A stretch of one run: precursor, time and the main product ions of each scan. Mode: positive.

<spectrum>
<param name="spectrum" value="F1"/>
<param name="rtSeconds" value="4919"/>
<mz>513.70 553.10 592.50 592.90 593.10 595.30 604.50 604.80 605.10 605.30 732.80 761.50 786.80 1148.40</mz>
<abundance>33 33 33 100 33 33 33 33 33 33 33 33 33 67</abundance>
</spectrum>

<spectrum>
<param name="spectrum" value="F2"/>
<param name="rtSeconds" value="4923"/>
<mz>536.50 555.60 561.90 575.70 592.70 604.90 605.35 605.90 618.70 640.80 650.80 758.90 833.10 850.10</mz>
<abundance>50 50 50 50 50 100 50 50 50 50 50 100 50 50</abundance>
</spectrum>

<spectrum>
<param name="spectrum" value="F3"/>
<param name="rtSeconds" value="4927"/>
<mz>438.90 574.00 592.40 592.60 592.80 604.67 605.00 605.60 605.90 631.80 704.60 719.50 789.70 895.50</mz>
<abundance>50 50 50 100 50 100 50 50 50 50 50 50 100 100</abundance>
</spectrum>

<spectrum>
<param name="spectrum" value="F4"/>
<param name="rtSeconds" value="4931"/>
<mz>424.20 449.60 517.30 592.85 594.40 604.00 604.33 604.80 605.20 733.20 806.80 827.90 874.70 875.50</mz>
<abundance>50 100 100 50 50 50 100 50 50 100 50 50 50 50</abundance>
</spectrum>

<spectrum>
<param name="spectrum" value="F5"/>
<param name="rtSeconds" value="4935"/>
<mz>521.10 592.45 594.00 604.50 605.10 605.60 606.60 618.30 656.50 705.50 733.00 994.30 1049.30 1064.30</mz>
<abundance>33 33 33 33 33 67 33 33 33 33 33 67 100 67</abundance>
</spectrum>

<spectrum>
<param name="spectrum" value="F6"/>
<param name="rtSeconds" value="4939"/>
<mz>477.30 480.20 497.40 540.90 572.80 577.60 592.30 592.50 592.70 593.10 604.05 604.30 879.40 1065.70</mz>
<abundance>33 100 33 67 67 33 100 33 33 33 33 33 67 67</abundance>
</spectrum>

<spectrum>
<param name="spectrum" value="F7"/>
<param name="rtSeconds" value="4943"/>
<mz>468.40 480.75 506.90 592.70 605.05 605.70 628.50 637.00 674.80 696.70 816.60 820.50 827.70 1050.10</mz>
<abundance>33 33 33 67 33 33 33 33 33 33 33 33 33 100</abundance>
</spectrum>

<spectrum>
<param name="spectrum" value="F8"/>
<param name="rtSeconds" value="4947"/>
<mz>424.50 480.50 549.90 569.90 591.70 592.50 592.70 593.00 593.50 604.90 606.00 735.10 746.60 1120.70</mz>
<abundance>50 50 50 50 50 50 100 50 50 100 50 50 50 100</abundance>
</spectrum>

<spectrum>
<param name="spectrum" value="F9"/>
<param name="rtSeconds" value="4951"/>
<mz>455.60 507.10 530.90 604.10 604.40 605.00 606.20 646.70 664.50 713.30 736.00 782.70 1161.70 1165.60</mz>
<abundance>50 50 50 100 100 50 50 50 50 100 100 100 100 100</abundance>
</spectrum>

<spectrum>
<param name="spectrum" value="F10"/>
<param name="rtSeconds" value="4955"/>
<mz>430.10 430.50 480.90 578.80 592.70 604.65 613.50 663.60 732.80 775.90 788.50 790.50 901.80 1022.60</mz>
<abundance>33 33 67 33 33 33 67 33 33 33 33 33 67 100</abundance>
</spectrum>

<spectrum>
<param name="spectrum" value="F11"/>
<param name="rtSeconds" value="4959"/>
<mz>567.50 592.45 592.70 592.95 594.00 604.30 604.70 605.00 662.90 713.90 734.80 1021.90 1023.50 1181.40</mz>
<abundance>50 50 50 50 50 50 50 100 50 50 100 100 100 100</abundance>
</spectrum>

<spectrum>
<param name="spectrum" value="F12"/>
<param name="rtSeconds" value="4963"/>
<mz>424.80 490.10 525.00 540.10 545.00 572.90 592.20 592.40 593.40 605.00 605.40 634.90 1047.50 1087.70</mz>
<abundance>50 50 50 50 50 50 50 100 50 100 100 100 100 100</abundance>
</spectrum>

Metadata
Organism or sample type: Mus musculus
Instrument: ABI Sciex 4000 QTrap
Run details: method: reversed phase, PC detection; material: cultured mouse embryonic fibroblasts; chromatography: Reversed phase; Aquity BEH C18 (150 × 1.0 mm, 1.7 μm)
Title: Lipidomics study of the cells defective in peroxisome division
